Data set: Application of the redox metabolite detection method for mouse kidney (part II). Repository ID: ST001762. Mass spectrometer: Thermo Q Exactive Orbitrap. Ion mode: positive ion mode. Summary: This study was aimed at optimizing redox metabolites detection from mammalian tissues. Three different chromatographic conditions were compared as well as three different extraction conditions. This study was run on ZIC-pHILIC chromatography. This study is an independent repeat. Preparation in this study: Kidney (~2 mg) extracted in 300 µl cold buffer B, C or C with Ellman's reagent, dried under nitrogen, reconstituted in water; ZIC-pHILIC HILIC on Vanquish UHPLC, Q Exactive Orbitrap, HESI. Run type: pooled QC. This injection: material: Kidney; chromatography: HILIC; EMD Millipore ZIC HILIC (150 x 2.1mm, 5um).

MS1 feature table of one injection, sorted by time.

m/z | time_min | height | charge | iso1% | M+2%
314.170 | 8.01 | 4.1e5 | - | - | -
262.999 | 8.01 | 1.9e5 | - | - | -
447.346 | 8.01 | 1.5e5 | - | - | -
128.107 | 8.01 | 1.4e5 | - | - | -
694.024 | 8.03 | 7.1e5 | 1 | 25 | -
332.170 | 8.03 | 4.0e5 | - | - | -
279.159 | 8.03 | 3.1e5 | - | - | -
162.337 | 8.03 | 3.1e5 | - | - | -
302.135 | 8.03 | 1.9e5 | - | - | -
70.065 | 8.03 | 1.6e5 | - | - | -
289.139 | 8.05 | 7.5e5 | - | - | -
362.969 | 8.05 | 6.2e5 | - | - | -
231.134 | 8.05 | 2.9e5 | - | - | -
304.149 | 8.05 | 2.4e5 | - | - | -
317.170 | 8.05 | 2.1e5 | - | - | -
735.572 | 8.05 | 2.1e5 | - | - | -
682.962 | 8.05 | 1.7e5 | - | - | -
259.128 | 8.08 | 7.1e5 | - | - | -
658.985 | 8.08 | 6.8e5 | 1 | 31 | -
112.076 | 8.08 | 3.5e5 | - | - | -
158.154 | 8.08 | 3.5e5 | - | - | -
197.089 | 8.08 | 2.8e5 | - | - | -
120.011 | 8.08 | 2.7e5 | - | - | -
681.970 | 8.08 | 2.6e5 | - | - | -
160.079 | 8.08 | 2.2e5 | - | - | -
702.948 | 8.08 | 2.1e5 | - | - | -
172.116 | 8.08 | 1.7e5 | - | - | -
305.170 | 8.08 | 1.5e5 | - | - | -
303.118 | 8.10 | 5.1e5 | - | - | -
229.957 | 8.10 | 4.8e5 | - | - | -
272.999 | 8.10 | 3.3e5 | - | - | -
565.056 | 8.10 | 2.6e5 | - | - | -
289.150 | 8.10 | 2.6e5 | - | - | -
397.979 | 8.10 | 2.5e5 | - | - | -
322.996 | 8.10 | 2.2e5 | - | - | -
462.147 | 8.10 | 2.1e5 | - | - | -
696.940 | 8.10 | 2.0e5 | - | - | -
334.161 | 8.10 | 1.9e5 | - | - | -
211.947 | 8.10 | 1.7e5 | - | - | -
98.984 | 8.10 | 1.2e5 | - | - | -
370.172 | 8.13 | 8.9e5 | - | - | -
365.143 | 8.13 | 8.5e5 | - | - | -
334.139 | 8.13 | 6.3e5 | 1 | 25 | -
274.187 | 8.13 | 5.0e5 | - | - | -
203.102 | 8.13 | 4.3e5 | - | - | -
277.175 | 8.13 | 4.0e5 | - | - | -
364.063 | 8.13 | 3.2e5 | - | - | -
174.127 | 8.13 | 2.1e5 | - | - | -
364.153 | 8.13 | 1.9e5 | - | - | -
353.121 | 8.13 | 1.6e5 | - | - | -
287.171 | 8.13 | 1.1e5 | - | - | -
269.039 | 8.15 | 1.0e6 | - | - | -
388.153 | 8.15 | 5.1e5 | - | - | -
680.967 | 8.15 | 4.8e5 | - | - | -
323.012 | 8.15 | 4.7e5 | - | - | -
318.166 | 8.15 | 4.2e5 | - | - | -
292.115 | 8.15 | 2.0e5 | - | - | -
208.045 | 8.15 | 1.6e5 | - | - | -
346.160 | 8.15 | 1.3e5 | - | - | -
156.102 | 8.15 | 1.2e5 | - | - | -
460.048 | 8.18 | 5.5e5 | - | - | -
276.155 | 8.18 | 2.3e5 | - | - | -
260.124 | 8.18 | 2.3e5 | - | - | -
204.098 | 8.18 | 2.1e5 | - | - | -
294.108 | 8.18 | 1.3e5 | - | - | -
572.488 | 8.18 | 9.7e4 | - | - | -
284.135 | 8.18 | 9.1e4 | - | - | -
334.186 | 8.20 | 8.7e5 | - | - | -
284.124 | 8.20 | 4.1e5 | 1 | 14 | -
131.081 | 8.20 | 2.9e5 | - | - | -
344.090 | 8.20 | 2.8e5 | - | - | -
544.457 | 8.20 | 2.7e5 | - | - | -
388.173 | 8.20 | 2.1e5 | - | - | -
279.101 | 8.20 | 2.0e5 | - | - | -
274.110 | 8.20 | 1.8e5 | - | - | -
127.050 | 8.20 | 1.8e5 | - | - | -
285.013 | 8.20 | 1.7e5 | - | - | -
260.149 | 8.20 | 1.0e5 | - | - | -
258.144 | 8.20 | 1.0e5 | - | - | -
793.593 | 8.20 | 8.7e4 | - | - | -
174.040 | 8.23 | 9.1e5 | 1 | 9 | -
203.139 | 8.23 | 8.1e5 | - | - | -
314.207 | 8.23 | 4.8e5 | - | - | -
245.113 | 8.23 | 3.5e5 | - | - | -
436.342 | 8.23 | 1.9e5 | - | - | -
521.013 | 8.23 | 1.8e5 | - | - | -
410.135 | 8.23 | 1.6e5 | - | - | -
320.181 | 8.23 | 1.5e5 | - | - | -
760.584 | 8.23 | 1.3e5 | - | - | -
553.261 | 8.23 | 1.3e5 | - | - | -
364.198 | 8.23 | 1.3e5 | - | - | -
968.470 | 8.23 | 1.1e5 | - | - | -
253.103 | 8.23 | 1.1e5 | - | - | -
250.092 | 8.23 | 9.5e4 | - | - | -
268.103 | 8.23 | 9.4e4 | - | - | -
410.167 | 8.23 | 8.8e4 | - | - | -
758.568 | 8.23 | 8.5e4 | - | - | -
371.316 | 8.23 | 8.0e4 | - | - | -
807.571 | 8.23 | 7.7e4 | - | - | -
113.060 | 8.23 | 7.7e4 | - | - | -
428.037 | 8.23 | 6.9e4 | - | - | -
379.121 | 8.23 | 6.7e4 | - | - | -
343.107 | 8.25 | 5.9e5 | - | - | -
162.076 | 8.25 | 5.8e5 | - | - | -
275.123 | 8.25 | 5.8e5 | 1 | 25 | -
350.138 | 8.25 | 5.6e5 | 1 | 12 | -
386.167 | 8.25 | 3.9e5 | - | - | -
230.027 | 8.25 | 2.2e5 | - | - | -
168.077 | 8.25 | 2.1e5 | - | - | -
191.066 | 8.25 | 1.4e5 | - | - | -
147.029 | 8.25 | 1.1e5 | - | - | -
240.036 | 8.25 | 8.1e4 | - | - | -
172.097 | 8.25 | 7.0e4 | - | - | -
227.114 | 8.27 | 9.6e5 | 1 | 10 | -
596.077 | 8.27 | 6.2e5 | 1 | 21 | -
297.105 | 8.27 | 1.2e5 | - | - | -
341.145 | 8.27 | 1.0e5 | - | - | -
350.192 | 8.27 | 1.0e5 | - | - | -
237.196 | 8.27 | 1.0e5 | - | - | -
545.048 | 8.27 | 8.2e4 | - | - | -
498.267 | 8.27 | 7.2e4 | - | - | -
349.079 | 8.27 | 7.0e4 | - | - | -
396.120 | 8.30 | 4.9e5 | 1 | 20 | -
246.181 | 8.30 | 4.8e5 | - | - | -
277.089 | 8.30 | 3.0e5 | - | - | -
305.134 | 8.30 | 2.2e5 | - | - | -
327.166 | 8.30 | 1.7e5 | - | - | -
300.165 | 8.30 | 1.3e5 | - | - | -
412.094 | 8.30 | 1.1e5 | - | - | -
618.058 | 8.30 | 1.1e5 | - | - | -
181.008 | 8.30 | 1.0e5 | - | - | -
315.210 | 8.30 | 9.9e4 | - | - | -
300.155 | 8.30 | 8.9e4 | - | - | -
545.461 | 8.30 | 7.5e4 | - | - | -
374.138 | 8.32 | 8.3e5 | 1 | 20 | -
361.172 | 8.32 | 5.0e5 | 1 | 15 | -
387.019 | 8.32 | 1.8e5 | - | - | -
234.108 | 8.32 | 1.8e5 | - | - | -
347.181 | 8.32 | 1.6e5 | - | - | -
327.116 | 8.32 | 1.3e5 | - | - | -
222.998 | 8.32 | 1.1e5 | - | - | -
325.016 | 8.32 | 1.1e5 | - | - | -
303.090 | 8.32 | 9.6e4 | - | - | -
274.035 | 8.32 | 9.5e4 | - | - | -
159.076 | 8.32 | 8.9e4 | - | - | -
328.090 | 8.32 | 8.6e4 | - | - | -
283.126 | 8.32 | 6.6e4 | - | - | -
340.267 | 8.32 | 6.6e4 | - | - | -
201.016 | 8.35 | 5.0e5 | - | - | -
332.118 | 8.35 | 3.2e5 | - | - | -
252.053 | 8.35 | 2.9e5 | - | - | -
395.133 | 8.35 | 2.7e5 | - | - | -
384.150 | 8.35 | 2.5e5 | - | - | -
228.144 | 8.35 | 2.2e5 | - | - | -
87.044 | 8.35 | 1.8e5 | - | - | -
270.119 | 8.35 | 1.7e5 | - | - | -
287.060 | 8.35 | 1.3e5 | - | - | -
968.584 | 8.35 | 1.2e5 | - | - | -
364.187 | 8.35 | 1.0e5 | - | - | -
394.137 | 8.35 | 8.8e4 | - | - | -
499.107 | 8.35 | 8.5e4 | - | - | -
188.092 | 8.35 | 8.4e4 | - | - | -
293.063 | 8.35 | 7.9e4 | - | - | -
291.155 | 8.37 | 9.2e5 | 1 | 15 | -
309.042 | 8.37 | 9.0e5 | - | - | -
243.145 | 8.37 | 4.4e5 | - | - | -
100.076 | 8.37 | 3.3e5 | - | - | -
129.055 | 8.37 | 2.2e5 | - | - | -
205.058 | 8.37 | 1.7e5 | - | - | -
205.060 | 8.37 | 1.7e5 | - | - | -
147.065 | 8.37 | 1.6e5 | - | - | -
422.106 | 8.37 | 1.5e5 | - | - | -
229.129 | 8.37 | 1.5e5 | - | - | -
199.169 | 8.37 | 1.3e5 | - | - | -
429.208 | 8.37 | 1.1e5 | - | - | -
274.139 | 8.37 | 8.2e4 | - | - | -
144.982 | 8.40 | 7.7e5 | - | - | -
304.086 | 8.40 | 3.4e5 | - | - | -
236.014 | 8.40 | 3.3e5 | - | - | -
176.092 | 8.40 | 3.2e5 | - | - | -
313.151 | 8.40 | 2.4e5 | - | - | -
312.116 | 8.40 | 2.2e5 | - | - | -
308.045 | 8.40 | 2.1e5 | - | - | -
165.076 | 8.40 | 2.1e5 | - | - | -
192.087 | 8.40 | 2.0e5 | - | - | -
387.147 | 8.40 | 1.9e5 | - | - | -
407.269 | 8.40 | 1.6e5 | - | - | -
228.053 | 8.40 | 1.6e5 | - | - | -
156.029 | 8.40 | 1.4e5 | - | - | -
332.075 | 8.40 | 1.3e5 | - | - | -
263.160 | 8.40 | 1.0e5 | - | - | -
236.113 | 8.40 | 8.5e4 | - | - | -
226.109 | 8.40 | 7.8e4 | - | - | -
115.964 | 8.40 | 7.0e4 | - | - | -
322.106 | 8.42 | 5.2e5 | 1 | 10 | -
400.133 | 8.42 | 2.1e5 | - | - | -
200.113 | 8.42 | 1.4e5 | - | - | -
357.213 | 8.42 | 1.2e5 | - | - | -
348.176 | 8.42 | 7.9e4 | - | - | -
406.132 | 8.45 | 9.5e5 | 1 | 15 | -
290.134 | 8.45 | 6.1e5 | 1 | 15 | -
389.239 | 8.45 | 5.1e5 | 1 | 18 | -
221.042 | 8.45 | 5.1e5 | - | - | -
209.077 | 8.45 | 3.4e5 | - | - | -
178.107 | 8.45 | 2.8e5 | - | - | -
464.373 | 8.45 | 1.3e5 | - | - | -
218.102 | 8.45 | 1.2e5 | - | - | -
230.113 | 8.45 | 1.2e5 | - | - | -
246.097 | 8.45 | 1.1e5 | - | - | -
288.155 | 8.45 | 1.1e5 | - | - | -
117.066 | 8.45 | 9.8e4 | - | - | -
265.127 | 8.45 | 9.6e4 | - | - | -
314.084 | 8.45 | 9.5e4 | - | - | -
313.136 | 8.45 | 8.7e4 | - | - | -
131.162 | 8.45 | 8.4e4 | - | - | -
241.140 | 8.45 | 7.8e4 | - | - | -
216.086 | 8.45 | 7.4e4 | - | - | -
273.253 | 8.45 | 7.1e4 | - | - | -
256.090 | 8.45 | 6.7e4 | - | - | -
90.055 | 8.47 | 3.2e5 | - | - | -
378.151 | 8.47 | 2.9e5 | - | - | -
261.181 | 8.47 | 1.9e5 | - | - | -
205.076 | 8.47 | 7.9e4 | - | - | -
411.222 | 8.47 | 7.8e4 | - | - | -
183.078 | 8.47 | 7.4e4 | - | - | -
240.096 | 8.47 | 6.6e4 | - | - | -
172.169 | 8.47 | 6.6e4 | - | - | -
128.953 | 8.50 | 1.2e5 | - | - | -
193.143 | 8.50 | 7.3e4 | - | - | -
146.980 | 8.52 | 3.9e5 | - | - | -
263.111 | 8.52 | 3.8e5 | - | - | -
233.063 | 8.52 | 3.2e5 | - | - | -
308.121 | 8.52 | 2.8e5 | - | - | -
148.097 | 8.52 | 2.1e5 | - | - | -
393.117 | 8.52 | 1.8e5 | - | - | -
275.135 | 8.52 | 1.7e5 | - | - | -
226.180 | 8.52 | 9.7e4 | - | - | -
255.008 | 8.52 | 7.0e4 | - | - | -
299.135 | 8.55 | 5.5e5 | - | - | -
361.208 | 8.55 | 4.7e5 | 1 | 28 | -
244.129 | 8.55 | 4.5e5 | - | - | -
143.081 | 8.55 | 4.4e5 | - | - | -
454.192 | 8.55 | 3.3e5 | 1 | 29 | -
242.126 | 8.55 | 2.7e5 | - | - | -
178.071 | 8.55 | 2.4e5 | - | - | -
274.092 | 8.55 | 1.6e5 | - | - | -
202.068 | 8.55 | 1.1e5 | - | - | -
128.070 | 8.55 | 1.0e5 | - | - | -
383.191 | 8.55 | 9.4e4 | - | - | -
258.118 | 8.55 | 9.1e4 | - | - | -
185.590 | 8.57 | 4.8e5 | 2 | 23 | -
230.006 | 8.57 | 2.4e5 | - | - | -
185.963 | 8.57 | 1.8e5 | - | - | -
203.066 | 8.57 | 1.7e5 | - | - | -
89.107 | 8.57 | 9.8e4 | - | - | -
364.148 | 8.57 | 9.3e4 | - | - | -
330.102 | 8.57 | 8.0e4 | - | - | -
165.063 | 8.57 | 6.9e4 | - | - | -
123.989 | 8.60 | 2.8e5 | - | - | -
250.051 | 8.60 | 2.5e5 | - | - | -
187.069 | 8.60 | 1.9e5 | - | - | -
248.016 | 8.60 | 1.4e5 | - | - | -
282.221 | 8.60 | 7.4e4 | - | - | -
193.095 | 8.60 | 7.3e4 | - | - | -
215.157 | 8.60 | 6.9e4 | - | - | -
141.999 | 8.62 | 9.9e5 | - | - | -
247.140 | 8.62 | 5.4e5 | - | - | -
227.100 | 8.62 | 5.2e5 | - | - | -
213.084 | 8.62 | 4.8e5 | - | - | -
370.172 | 8.62 | 4.6e5 | - | - | -
320.170 | 8.62 | 2.8e5 | - | - | -
177.069 | 8.62 | 2.3e5 | - | - | -
239.114 | 8.62 | 1.9e5 | - | - | -
297.142 | 8.62 | 1.8e5 | - | - | -
225.048 | 8.62 | 1.4e5 | - | - | -
279.047 | 8.62 | 1.3e5 | - | - | -
292.102 | 8.62 | 1.3e5 | - | - | -
301.074 | 8.62 | 1.1e5 | - | - | -
143.995 | 8.62 | 9.8e4 | - | - | -
319.161 | 8.62 | 8.8e4 | - | - | -
244.079 | 8.62 | 8.6e4 | - | - | -
345.188 | 8.62 | 6.9e4 | - | - | -
219.026 | 8.65 | 8.8e5 | - | - | -
187.108 | 8.65 | 8.6e5 | 1 | 12 | -
275.160 | 8.65 | 5.4e5 | - | - | -
310.113 | 8.65 | 4.7e5 | - | - | -
332.095 | 8.65 | 3.1e5 | - | - | -
306.030 | 8.65 | 2.9e5 | - | - | -
148.043 | 8.65 | 2.4e5 | - | - | -
146.081 | 8.65 | 2.4e5 | - | - | -
174.076 | 8.65 | 2.1e5 | - | - | -
323.000 | 8.65 | 2.0e5 | - | - | -
441.188 | 8.65 | 1.9e5 | - | - | -
233.149 | 8.65 | 1.7e5 | - | - | -
193.082 | 8.65 | 1.6e5 | - | - | -
243.074 | 8.65 | 1.6e5 | - | - | -
289.175 | 8.65 | 1.5e5 | - | - | -
276.119 | 8.65 | 1.3e5 | - | - | -
260.160 | 8.65 | 1.3e5 | - | - | -
658.049 | 8.65 | 1.2e5 | - | - | -
173.092 | 8.65 | 1.1e5 | - | - | -
241.029 | 8.65 | 1.1e5 | - | - | -
234.133 | 8.65 | 1.0e5 | - | - | -
394.096 | 8.65 | 9.2e4 | - | - | -
209.153 | 8.65 | 9.1e4 | - | - | -
208.064 | 8.65 | 8.7e4 | - | - | -
161.092 | 8.65 | 7.0e4 | - | - | -
307.026 | 8.67 | 1.0e6 | - | - | -
391.101 | 8.67 | 9.8e5 | 1 | 15 | -
219.097 | 8.67 | 8.4e5 | 1 | 12 | -
338.182 | 8.67 | 3.7e5 | - | - | -
390.105 | 8.67 | 3.1e5 | - | - | -
272.124 | 8.67 | 2.9e5 | - | - | -
538.175 | 8.67 | 2.6e5 | - | - | -
658.248 | 8.67 | 2.6e5 | - | - | -
327.166 | 8.67 | 2.5e5 | - | - | -
397.131 | 8.67 | 2.3e5 | - | - | -
495.075 | 8.67 | 2.2e5 | - | - | -
246.181 | 8.67 | 2.0e5 | - | - | -
158.996 | 8.67 | 2.0e5 | - | - | -
463.146 | 8.67 | 2.0e5 | - | - | -
822.057 | 8.67 | 1.9e5 | - | - | -
213.048 | 8.67 | 1.1e5 | - | - | -
342.166 | 8.67 | 1.1e5 | - | - | -
290.170 | 8.67 | 1.0e5 | - | - | -
164.029 | 8.67 | 9.8e4 | - | - | -
130.123 | 8.67 | 8.8e4 | - | - | -
221.063 | 8.67 | 7.0e4 | - | - | -
178.059 | 8.70 | 9.0e5 | - | - | -
74.060 | 8.70 | 6.1e5 | - | - | -
302.070 | 8.70 | 4.8e5 | - | - | -
303.155 | 8.70 | 4.4e5 | - | - | -
148.060 | 8.70 | 3.5e5 | - | - | -
219.047 | 8.70 | 2.2e5 | - | - | -
888.815 | 8.70 | 2.0e5 | - | - | -
256.094 | 8.70 | 2.0e5 | - | - | -
152.128 | 8.70 | 1.6e5 | - | - | -
617.180 | 8.70 | 1.4e5 | - | - | -
704.578 | 8.70 | 1.4e5 | - | - | -
281.029 | 8.70 | 1.2e5 | - | - | -
129.139 | 8.70 | 1.1e5 | - | - | -
249.144 | 8.70 | 1.1e5 | - | - | -
125.076 | 8.72 | 7.6e5 | - | - | -
213.098 | 8.72 | 7.4e5 | - | - | -
332.163 | 8.72 | 6.5e5 | 1 | 29 | -
320.145 | 8.72 | 6.0e5 | - | - | -
407.076 | 8.72 | 2.5e5 | - | - | -
342.127 | 8.72 | 2.2e5 | - | - | -
326.132 | 8.72 | 2.0e5 | - | - | -
294.109 | 8.72 | 2.0e5 | - | - | -
212.112 | 8.72 | 2.0e5 | - | - | -
277.139 | 8.72 | 1.6e5 | - | - | -
214.119 | 8.72 | 1.0e5 | - | - | -
101.107 | 8.72 | 9.5e4 | - | - | -
175.072 | 8.72 | 9.0e4 | - | - | -
372.224 | 8.72 | 8.6e4 | - | - | -
389.104 | 8.72 | 7.3e4 | - | - | -
102.055 | 8.74 | 9.4e5 | - | - | -
371.042 | 8.74 | 4.9e5 | - | - | -
118.079 | 8.74 | 4.0e5 | - | - | -
252.144 | 8.74 | 3.9e5 | - | - | -
164.085 | 8.74 | 3.4e5 | - | - | -
377.050 | 8.74 | 2.6e5 | - | - | -
139.018 | 8.74 | 1.6e5 | - | - | -
888.649 | 8.74 | 1.5e5 | - | - | -
710.095 | 8.74 | 1.2e5 | - | - | -
388.173 | 8.77 | 9.0e5 | - | - | -
157.074 | 8.77 | 8.2e5 | - | - | -
688.114 | 8.77 | 5.2e5 | 1 | 27 | -
467.042 | 8.77 | 3.7e5 | - | - | -
731.053 | 8.77 | 3.4e5 | - | - | -
823.060 | 8.77 | 2.0e5 | - | - | -
130.050 | 8.77 | 1.9e5 | - | - | -
74.013 | 8.77 | 1.2e5 | - | - | -
276.191 | 8.79 | 5.3e5 | - | - | -
252.077 | 8.79 | 5.0e5 | - | - | -
572.232 | 8.79 | 4.8e5 | - | - | -
939.781 | 8.79 | 4.6e5 | - | - | -
188.176 | 8.79 | 3.5e5 | - | - | -
163.133 | 8.79 | 2.4e5 | - | - | -
74.014 | 8.79 | 1.3e5 | - | - | -
333.569 | 8.82 | 8.3e5 | 2 | 30 | -
822.685 | 8.82 | 7.5e5 | - | - | -
731.165 | 8.82 | 7.3e5 | - | - | -
354.202 | 8.82 | 7.2e5 | - | - | -
731.610 | 8.82 | 6.7e5 | - | - | -
198.124 | 8.82 | 6.6e5 | - | - | -
822.560 | 8.82 | 6.6e5 | - | - | -
367.065 | 8.82 | 6.2e5 | - | - | -
86.060 | 8.82 | 4.2e5 | - | - | -
98.984 | 8.82 | 3.7e5 | - | - | -
149.023 | 8.82 | 3.6e5 | - | - | -
822.309 | 8.84 | 5.1e5 | - | - | -
278.032 | 8.84 | 3.2e5 | - | - | -
822.938 | 8.84 | 2.1e5 | - | - | -
822.435 | 8.87 | 6.3e5 | - | - | -
939.637 | 8.87 | 3.5e5 | - | - | -
445.163 | 8.89 | 6.7e5 | - | - | -
119.085 | 8.89 | 5.8e5 | - | - | -
97.991 | 8.89 | 3.6e5 | - | - | -
